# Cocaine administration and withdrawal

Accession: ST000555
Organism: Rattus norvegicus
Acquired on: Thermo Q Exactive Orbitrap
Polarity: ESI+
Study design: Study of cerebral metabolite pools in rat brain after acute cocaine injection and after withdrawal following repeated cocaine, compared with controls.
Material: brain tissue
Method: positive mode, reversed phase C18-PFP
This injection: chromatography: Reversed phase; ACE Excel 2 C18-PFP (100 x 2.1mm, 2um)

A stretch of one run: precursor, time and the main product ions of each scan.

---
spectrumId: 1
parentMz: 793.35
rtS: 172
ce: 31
masses: [377.21, 431.20, 448.15, 449.16, 459.21, 476.09, 477.24, 530.27, 547.25, 569.38, 644.83, 662.32, 663.90, 681.60, 687.53, 699.01, 735.39, 736.40, 739.94, 741.65, 755.37, 756.10, 760.56, 763.87, 768.12, 774.13, 778.62, 779.61]
heights: [32, 12, 13, 7, 9, 18, 7, 8, 8, 7, 100, 5, 12, 28, 21, 6, 7, 23, 77, 6, 54, 23, 5, 11, 15, 5, 8, 11]

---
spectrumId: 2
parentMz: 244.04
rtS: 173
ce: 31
masses: [198.01, 226.95]
heights: [100, 8]

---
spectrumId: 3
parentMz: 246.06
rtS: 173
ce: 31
masses: [199.20, 200.02, 201.09, 228.91]
heights: [12, 100, 7, 10]

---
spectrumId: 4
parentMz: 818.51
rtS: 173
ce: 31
masses: [377.19, 450.21, 460.18, 478.25, 532.02, 542.13, 559.21, 560.39, 577.22, 613.19, 630.32, 631.31, 644.39, 645.08, 664.04, 681.84, 687.62, 736.49, 755.18, 755.83, 763.28, 763.95, 764.61, 768.14, 768.85, 787.77, 793.69, 804.69]
heights: [10, 9, 10, 17, 8, 8, 39, 12, 19, 8, 15, 10, 35, 67, 10, 19, 12, 27, 32, 54, 10, 31, 15, 88, 76, 11, 100, 10]

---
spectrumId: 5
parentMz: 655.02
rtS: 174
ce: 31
masses: [201.19, 377.22, 478.36, 483.87, 511.53, 552.81, 559.09, 567.01, 577.12, 595.41, 606.28, 615.06, 627.67, 630.37, 644.76]
heights: [3, 3, 5, 14, 8, 4, 7, 5, 8, 6, 5, 8, 4, 5, 100]

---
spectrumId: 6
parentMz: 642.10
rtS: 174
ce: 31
masses: [245.01, 286.24, 359.15, 387.20, 415.19, 493.21, 512.26, 529.24, 562.58, 563.28, 568.38, 569.02, 570.31, 586.26, 590.50, 595.03, 598.87, 599.48, 605.13, 605.85, 607.60, 608.36, 611.30, 617.21, 628.74, 630.33, 632.91, 633.72]
heights: [8, 9, 5, 5, 6, 16, 7, 12, 21, 5, 60, 100, 6, 9, 8, 25, 7, 38, 19, 62, 9, 5, 31, 13, 10, 5, 10, 5]

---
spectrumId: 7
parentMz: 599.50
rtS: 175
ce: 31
masses: [217.14, 245.04, 341.10, 416.20, 449.33, 493.22, 500.30, 533.94, 538.42, 546.14, 563.04, 566.26, 568.72, 570.97, 586.31, 590.47]
heights: [8, 16, 5, 7, 3, 5, 3, 8, 23, 4, 10, 5, 100, 3, 30, 34]

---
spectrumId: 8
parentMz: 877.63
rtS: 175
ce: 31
masses: [517.97, 518.81, 600.08, 649.60, 665.62, 666.60, 684.11, 689.25, 693.29, 699.09, 716.85, 717.51, 720.21, 726.25, 726.98, 758.82, 784.16, 791.95, 806.45, 818.28, 819.25, 824.74, 830.94, 832.39, 833.12, 841.13, 852.73, 863.58]
heights: [37, 15, 12, 22, 44, 15, 14, 10, 72, 18, 22, 22, 10, 92, 39, 10, 12, 100, 13, 10, 11, 54, 62, 22, 32, 24, 29, 15]

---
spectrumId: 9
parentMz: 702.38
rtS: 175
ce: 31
masses: [395.98, 414.23, 495.30, 513.26, 518.10, 519.06, 567.56, 592.56, 600.01, 631.31, 641.64, 644.14, 645.11, 649.59, 656.81, 657.89, 661.50, 664.82, 665.44, 666.24, 672.78, 682.05, 682.69, 683.89, 684.70, 686.99, 687.85, 693.21]
heights: [4, 5, 5, 8, 13, 5, 10, 6, 15, 5, 12, 13, 4, 12, 5, 6, 6, 66, 100, 85, 5, 12, 11, 22, 11, 12, 9, 21]

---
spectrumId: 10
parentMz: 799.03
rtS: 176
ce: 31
masses: [416.11, 518.23, 528.14, 546.23, 549.81, 550.48, 563.17, 605.28, 606.64, 673.45, 674.26, 675.11, 679.41, 691.26, 711.43, 717.27, 717.97, 739.17, 747.08, 748.19, 753.02, 754.06, 754.81, 760.61, 763.92, 783.61, 786.85, 787.76]
heights: [17, 18, 14, 17, 20, 13, 24, 18, 23, 17, 27, 21, 14, 30, 59, 65, 32, 28, 14, 21, 54, 18, 28, 68, 17, 16, 100, 59]

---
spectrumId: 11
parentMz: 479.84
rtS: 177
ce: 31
masses: [245.07, 259.48, 268.27, 282.08, 328.93, 332.19, 337.00, 337.65, 338.40, 346.25, 347.22, 416.15, 426.84, 449.35, 454.34, 458.63, 459.39, 469.29]
heights: [6, 7, 8, 5, 4, 4, 5, 12, 4, 69, 4, 8, 100, 6, 11, 8, 4, 8]

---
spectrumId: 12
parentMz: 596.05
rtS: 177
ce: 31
masses: [217.09, 245.07, 359.27, 416.21, 488.65, 528.04, 530.44, 534.91, 545.09, 546.20, 558.33, 562.86, 564.09, 570.08, 571.64, 575.89, 582.36, 582.97, 586.94]
heights: [7, 18, 5, 5, 11, 5, 10, 24, 3, 6, 7, 11, 100, 3, 3, 4, 14, 21, 38]

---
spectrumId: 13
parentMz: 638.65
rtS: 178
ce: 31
masses: [245.09, 286.16, 415.16, 488.54, 512.15, 529.14, 543.03, 557.84, 563.34, 564.07, 569.14, 570.15, 582.67, 587.11, 591.27, 592.03, 594.75, 595.95, 599.59, 600.79, 601.62, 606.61, 609.21, 613.68, 624.97, 627.08, 629.32, 630.07]
heights: [8, 5, 6, 16, 6, 8, 8, 16, 5, 100, 16, 5, 6, 9, 21, 14, 7, 26, 8, 58, 11, 27, 7, 17, 5, 5, 21, 7]

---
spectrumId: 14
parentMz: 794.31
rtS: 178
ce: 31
masses: [416.11, 518.27, 528.22, 543.10, 545.12, 546.12, 563.06, 673.30, 674.31, 691.27, 706.73, 707.56, 712.50, 713.12, 732.12, 744.10, 748.52, 749.54, 750.40, 755.74, 759.52, 761.02, 767.73, 776.18, 777.09, 778.58, 782.33, 783.38]
heights: [10, 9, 10, 20, 8, 11, 16, 13, 17, 15, 16, 9, 30, 32, 22, 9, 20, 16, 24, 23, 10, 8, 11, 11, 17, 9, 100, 17]

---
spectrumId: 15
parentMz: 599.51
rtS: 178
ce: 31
masses: [217.23, 245.04, 341.23, 359.20, 416.15, 417.07, 493.37, 528.17, 533.78, 538.39, 545.39, 546.33, 550.21, 562.01, 563.11, 564.47, 566.23, 568.65, 569.52, 570.71, 573.36, 576.92, 579.84, 585.76, 586.42, 590.39, 591.08]
heights: [6, 21, 3, 3, 6, 4, 6, 5, 9, 27, 3, 6, 4, 7, 13, 6, 9, 100, 8, 4, 3, 4, 8, 16, 27, 36, 7]

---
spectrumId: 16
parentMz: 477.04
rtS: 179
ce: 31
masses: [217.17, 245.15, 259.54, 268.21, 282.25, 290.56, 323.46, 328.54, 332.18, 337.62, 338.36, 346.29, 350.07, 416.13, 423.30, 424.50, 450.66, 451.40, 455.28, 466.32]
heights: [4, 8, 5, 14, 6, 3, 3, 3, 4, 23, 4, 76, 3, 11, 100, 6, 8, 5, 12, 12]

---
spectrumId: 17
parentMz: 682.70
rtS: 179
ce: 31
masses: [235.19, 236.19, 263.05, 449.04, 493.15, 550.18, 565.95, 568.35, 569.07, 578.26, 605.44, 606.31, 611.35, 612.87, 617.05, 617.87, 623.40, 624.02, 641.66, 644.55, 645.52, 648.48, 660.32, 664.78, 666.79, 669.63, 671.74, 673.51]
heights: [79, 11, 61, 23, 14, 13, 19, 100, 98, 16, 77, 20, 28, 38, 58, 9, 13, 9, 9, 21, 15, 22, 42, 12, 11, 9, 12, 20]

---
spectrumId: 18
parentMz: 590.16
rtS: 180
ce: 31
masses: [217.02, 245.09, 359.16, 416.15, 480.73, 524.63, 529.20, 531.49, 544.46, 546.26, 552.74, 556.37, 563.19, 564.16, 566.86, 567.63, 576.93, 581.17]
heights: [5, 15, 3, 5, 6, 5, 27, 4, 4, 3, 3, 100, 9, 3, 5, 4, 25, 20]

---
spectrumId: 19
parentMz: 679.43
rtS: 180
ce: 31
masses: [235.13, 236.13, 263.09, 334.16, 449.07, 488.42, 489.16, 542.78, 557.94, 563.97, 564.85, 578.21, 600.26, 601.02, 602.07, 604.99, 606.56, 607.35, 609.18, 613.64, 614.32, 638.78, 641.13, 655.91, 663.36, 665.36, 668.68, 669.55]
heights: [56, 8, 47, 14, 18, 8, 8, 8, 8, 100, 17, 15, 8, 35, 8, 12, 16, 11, 26, 55, 10, 15, 9, 25, 12, 9, 31, 8]

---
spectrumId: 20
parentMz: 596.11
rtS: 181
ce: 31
masses: [181.21, 217.09, 245.02, 416.28, 488.44, 500.37, 528.25, 530.56, 535.01, 546.17, 558.14, 563.03, 564.04, 565.07, 568.58, 569.30, 582.29, 582.94, 586.25, 586.96]
heights: [4, 10, 23, 7, 4, 3, 5, 9, 33, 5, 11, 21, 100, 8, 21, 10, 17, 17, 18, 38]

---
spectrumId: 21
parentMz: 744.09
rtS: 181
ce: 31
masses: [416.17, 467.59, 518.17, 524.10, 527.22, 528.09, 535.22, 545.16, 546.15, 563.22, 592.57, 605.31, 624.06, 656.37, 657.16, 662.43, 673.27, 674.27, 675.22, 691.21, 692.21, 699.44, 705.33, 708.47, 709.37, 717.26, 728.00, 732.11]
heights: [16, 11, 9, 8, 8, 8, 7, 10, 15, 23, 8, 9, 10, 35, 29, 98, 15, 23, 9, 24, 9, 24, 27, 17, 11, 10, 9, 100]

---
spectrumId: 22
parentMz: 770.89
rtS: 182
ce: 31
masses: [453.09, 600.06, 608.34, 609.31, 649.35, 664.23, 684.28, 693.45, 694.49, 699.25, 707.39, 716.65, 717.29, 719.69, 720.54, 724.05, 724.85, 726.51, 746.07]
heights: [3, 4, 11, 4, 5, 4, 4, 42, 6, 6, 3, 9, 23, 3, 10, 10, 7, 100, 6]

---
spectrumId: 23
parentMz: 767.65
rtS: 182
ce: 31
masses: [512.12, 520.80, 521.54, 556.96, 561.49, 570.28, 571.00, 597.05, 606.02, 644.72, 656.34, 663.45, 664.48, 669.70, 674.13, 674.74, 681.46, 682.21, 687.41, 688.16, 694.62, 698.93, 727.89, 735.50, 736.35, 737.00, 755.51, 756.34]
heights: [11, 26, 11, 13, 19, 22, 26, 16, 17, 77, 14, 21, 17, 21, 27, 18, 24, 13, 33, 12, 12, 18, 21, 11, 29, 18, 100, 40]

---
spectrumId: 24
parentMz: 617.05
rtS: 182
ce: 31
masses: [304.86, 305.82, 354.35, 394.26, 395.28, 412.27, 453.21, 511.29, 569.26, 587.05, 591.58, 593.98, 608.37, 609.35]
heights: [100, 3, 3, 5, 4, 4, 4, 4, 7, 6, 6, 4, 66, 11]

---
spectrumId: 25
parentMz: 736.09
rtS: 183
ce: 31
masses: [377.19, 431.22, 448.12, 459.26, 476.10, 530.22, 546.69, 547.36, 550.03, 568.75, 605.49, 606.30, 611.08, 660.29, 662.32, 675.17, 679.45, 682.21, 682.82, 697.16, 702.54, 711.54, 717.36, 718.38, 720.28, 722.68, 723.29, 724.10]
heights: [66, 31, 31, 17, 28, 13, 9, 11, 9, 99, 28, 16, 10, 17, 12, 10, 72, 10, 78, 8, 8, 26, 100, 9, 7, 12, 12, 9]

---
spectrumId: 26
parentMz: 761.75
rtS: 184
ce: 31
masses: [250.12, 278.07, 315.11, 377.31, 460.15, 478.18, 479.35, 559.16, 560.17, 568.72, 577.22, 605.29, 606.00, 611.02, 613.27, 630.28, 631.34, 648.34, 660.60, 679.46, 706.93, 711.36, 712.49, 717.31, 718.16, 745.54, 748.27, 749.15]
heights: [6, 9, 6, 7, 13, 21, 7, 32, 15, 55, 19, 8, 6, 10, 7, 16, 8, 8, 8, 32, 25, 100, 9, 46, 19, 12, 20, 9]

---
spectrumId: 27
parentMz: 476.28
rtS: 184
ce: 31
masses: [459.26]
heights: [100]

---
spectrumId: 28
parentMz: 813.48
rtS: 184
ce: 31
masses: [390.00, 537.42, 600.06, 649.39, 650.00, 684.15, 693.31, 694.17, 699.02, 717.04, 717.89, 719.90, 720.84, 725.91, 726.57, 766.63, 778.46, 779.44, 786.22, 788.52, 791.13, 791.89]
heights: [5, 6, 5, 5, 4, 5, 47, 8, 7, 36, 4, 3, 7, 14, 100, 19, 19, 9, 5, 4, 43, 13]

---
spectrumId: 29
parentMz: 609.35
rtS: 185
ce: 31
masses: [201.04, 316.15, 426.80, 430.27, 478.07, 495.46, 523.10, 532.28, 538.54, 558.80, 559.48, 560.34, 562.31, 565.78, 566.46, 568.57, 569.20, 570.53, 576.73, 577.37, 578.31, 589.18, 590.45, 595.19, 597.49, 598.39, 599.39, 600.19]
heights: [8, 5, 6, 5, 14, 13, 5, 10, 19, 5, 22, 7, 10, 11, 6, 100, 37, 14, 6, 25, 7, 6, 8, 45, 5, 9, 60, 11]

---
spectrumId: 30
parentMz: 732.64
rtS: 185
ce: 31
masses: [214.07, 377.17, 378.27, 431.33, 448.10, 449.21, 459.17, 476.19, 530.48, 547.25, 557.92, 563.88, 600.67, 601.29, 606.60, 655.47, 656.81, 663.35, 674.62, 675.29, 678.64, 679.34, 706.74, 707.76, 712.63, 713.31, 719.31, 721.03]
heights: [8, 55, 10, 16, 25, 9, 18, 30, 15, 23, 9, 100, 28, 16, 27, 11, 11, 8, 58, 30, 11, 88, 9, 19, 65, 40, 14, 14]

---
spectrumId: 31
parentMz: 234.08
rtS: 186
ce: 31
masses: [217.10]
heights: [100]

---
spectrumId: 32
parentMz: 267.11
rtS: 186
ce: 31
masses: [207.28, 208.09, 225.05, 226.08, 249.07, 250.09]
heights: [5, 24, 100, 3, 27, 18]

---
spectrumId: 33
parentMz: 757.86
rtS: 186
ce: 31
masses: [278.12, 377.30, 450.19, 460.25, 478.14, 542.26, 559.21, 560.34, 563.88, 564.64, 577.21, 600.86, 606.67, 630.21, 631.24, 648.38, 668.35, 674.53, 675.22, 702.99, 703.63, 706.83, 707.75, 712.72, 713.49, 742.41, 743.46, 744.40]
heights: [7, 6, 7, 6, 17, 10, 22, 17, 40, 10, 23, 15, 14, 8, 8, 8, 7, 26, 18, 8, 10, 8, 100, 43, 9, 8, 7, 20]

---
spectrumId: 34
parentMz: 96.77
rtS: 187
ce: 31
masses: [55.13, 56.14, 67.16, 68.31, 69.10, 79.07, 81.09]
heights: [4, 4, 4, 26, 70, 100, 6]

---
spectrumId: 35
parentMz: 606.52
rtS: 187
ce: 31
masses: [201.03, 377.21, 423.31, 430.34, 451.29, 478.13, 488.38, 492.13, 506.30, 532.31, 534.79, 535.46, 555.37, 558.18, 559.18, 560.23, 562.86, 563.97, 567.09, 568.19, 577.15, 578.21, 583.14, 587.12, 591.50, 592.22, 594.87, 595.75]
heights: [6, 6, 5, 8, 4, 9, 5, 13, 7, 11, 15, 6, 7, 5, 14, 8, 19, 100, 9, 5, 24, 7, 5, 9, 23, 15, 41, 34]

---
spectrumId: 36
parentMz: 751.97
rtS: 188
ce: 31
masses: [377.20, 478.15, 556.32, 559.20, 560.24, 577.15, 593.38, 599.00, 630.27, 648.13, 667.11, 671.52, 697.52, 701.88, 702.64, 705.07, 705.76, 720.60, 724.29, 731.99, 733.35, 734.31, 735.47, 736.56, 738.75, 739.46, 741.45, 742.28]
heights: [12, 24, 100, 38, 13, 28, 28, 22, 16, 20, 44, 15, 17, 97, 38, 76, 13, 11, 12, 13, 19, 14, 14, 23, 18, 11, 16, 29]

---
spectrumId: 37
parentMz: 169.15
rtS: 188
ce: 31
masses: [123.12, 137.00, 141.21, 150.16, 151.09]
heights: [3, 5, 5, 65, 100]

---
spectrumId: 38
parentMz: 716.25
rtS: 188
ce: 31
masses: [511.96, 520.98, 556.25, 559.21, 561.65, 570.32, 570.95, 596.08, 596.92, 597.72, 602.14, 605.93, 606.86, 610.01, 610.70, 634.95, 650.80, 651.44, 663.62, 664.52, 670.12, 671.51, 675.86, 699.95, 702.15, 702.94, 704.13, 705.71]
heights: [17, 55, 15, 31, 28, 54, 28, 23, 27, 13, 22, 57, 11, 28, 11, 19, 30, 15, 42, 11, 100, 12, 11, 11, 44, 12, 14, 20]

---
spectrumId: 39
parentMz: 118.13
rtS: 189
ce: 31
masses: [72.06]
heights: [100]

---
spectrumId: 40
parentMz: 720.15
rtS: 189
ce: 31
masses: [315.15, 377.21, 450.24, 460.38, 478.20, 479.24, 513.74, 550.37, 559.21, 560.21, 577.14, 578.18, 605.59, 624.27, 630.30, 631.28, 648.24, 656.44, 661.00, 662.34, 665.42, 670.00, 699.55, 700.60, 704.56, 705.67, 706.80, 710.74]
heights: [9, 11, 11, 7, 30, 8, 56, 13, 32, 16, 28, 7, 17, 16, 14, 13, 15, 8, 9, 32, 12, 100, 7, 9, 7, 48, 15, 9]

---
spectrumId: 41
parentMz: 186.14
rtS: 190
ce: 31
masses: [95.14, 110.07, 111.16, 123.09, 125.14, 126.18, 130.25, 138.21, 139.11, 140.13, 141.10, 143.03, 149.14, 151.06, 153.03, 154.01, 157.13, 158.17, 167.09, 168.32, 169.06, 170.05]
heights: [3, 61, 6, 24, 5, 7, 5, 4, 14, 8, 5, 9, 8, 16, 7, 8, 13, 5, 77, 51, 100, 19]

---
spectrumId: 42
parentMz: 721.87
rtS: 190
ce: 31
masses: [511.82, 512.57, 520.97, 556.58, 561.60, 562.54, 568.61, 570.28, 570.89, 571.54, 596.84, 597.63, 605.66, 606.43, 611.40, 612.72, 617.17, 642.02, 660.42, 663.53, 664.39, 670.39, 678.56, 679.50, 682.75, 705.68, 706.58, 711.61]
heights: [16, 14, 48, 28, 31, 10, 21, 71, 22, 11, 19, 10, 44, 16, 18, 18, 31, 28, 39, 40, 16, 13, 15, 100, 16, 20, 11, 51]

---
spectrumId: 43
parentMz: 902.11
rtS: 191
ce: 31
masses: [520.87, 556.41, 563.23, 605.52, 663.66, 717.45, 739.26, 754.45, 760.60, 763.18, 784.84, 798.73, 814.18, 816.69, 822.19, 843.27, 844.22, 852.28, 853.24, 855.86, 863.36, 867.48, 873.21, 877.26, 878.32, 879.19, 886.79, 888.35]
heights: [9, 4, 5, 6, 6, 9, 5, 9, 7, 6, 6, 7, 5, 10, 9, 12, 4, 100, 30, 8, 6, 7, 5, 7, 6, 5, 5, 7]

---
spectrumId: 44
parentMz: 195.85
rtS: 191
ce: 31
masses: [148.18, 149.14, 151.00, 163.90, 167.05, 177.08, 178.05]
heights: [3, 10, 4, 100, 4, 7, 7]

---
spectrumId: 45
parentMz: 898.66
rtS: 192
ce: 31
masses: [520.73, 563.58, 600.74, 663.53, 712.74, 732.16, 750.06, 776.21, 776.99, 785.67, 793.91, 804.82, 812.10, 813.61, 817.64, 836.34, 845.05, 845.81, 846.67, 851.25, 859.30, 864.11, 877.49, 878.45, 879.27, 882.89, 885.46, 887.37]
heights: [9, 8, 9, 7, 7, 9, 12, 7, 7, 7, 9, 7, 11, 8, 11, 19, 84, 100, 17, 9, 13, 12, 11, 17, 7, 8, 10, 7]

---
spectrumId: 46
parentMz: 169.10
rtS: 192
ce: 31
masses: [136.98, 141.14, 150.12, 151.09]
heights: [4, 5, 66, 100]

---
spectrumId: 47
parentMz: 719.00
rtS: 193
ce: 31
masses: [512.10, 520.97, 521.77, 547.90, 556.43, 561.61, 562.59, 563.80, 570.40, 571.48, 597.20, 600.54, 606.04, 606.88, 609.20, 613.69, 638.26, 638.92, 655.51, 656.18, 663.31, 663.95, 674.74, 679.68, 701.28, 703.31, 706.89, 707.73]
heights: [14, 46, 11, 9, 16, 35, 11, 20, 75, 14, 20, 10, 37, 27, 20, 40, 16, 12, 25, 15, 29, 19, 100, 8, 10, 10, 44, 28]

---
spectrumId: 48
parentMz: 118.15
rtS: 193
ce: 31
masses: [72.09]
heights: [100]

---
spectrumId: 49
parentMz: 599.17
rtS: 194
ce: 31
masses: [423.37, 439.52, 492.01, 506.61, 507.48, 512.17, 520.97, 534.79, 542.87, 552.38, 556.32, 558.90, 561.88, 562.92, 563.70, 564.36, 566.66, 567.70, 568.60, 569.53, 570.60, 571.46, 576.77, 582.38, 583.24, 585.95, 586.92, 587.88]
heights: [12, 13, 11, 11, 12, 10, 37, 19, 20, 8, 8, 17, 25, 53, 82, 100, 18, 9, 22, 10, 51, 8, 34, 10, 8, 25, 8, 7]

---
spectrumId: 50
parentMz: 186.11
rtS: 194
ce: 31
masses: [110.04, 111.15, 122.58, 123.21, 125.32, 126.11, 127.20, 138.15, 139.09, 140.13, 141.16, 143.00, 149.11, 150.38, 151.07, 153.13, 154.02, 155.16, 157.09, 158.14, 167.08, 168.25, 169.01, 170.01]
heights: [75, 10, 3, 24, 7, 6, 4, 4, 16, 38, 5, 5, 10, 4, 14, 7, 7, 4, 17, 8, 100, 50, 89, 15]

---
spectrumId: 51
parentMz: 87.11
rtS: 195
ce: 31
masses: [69.15]
heights: [100]
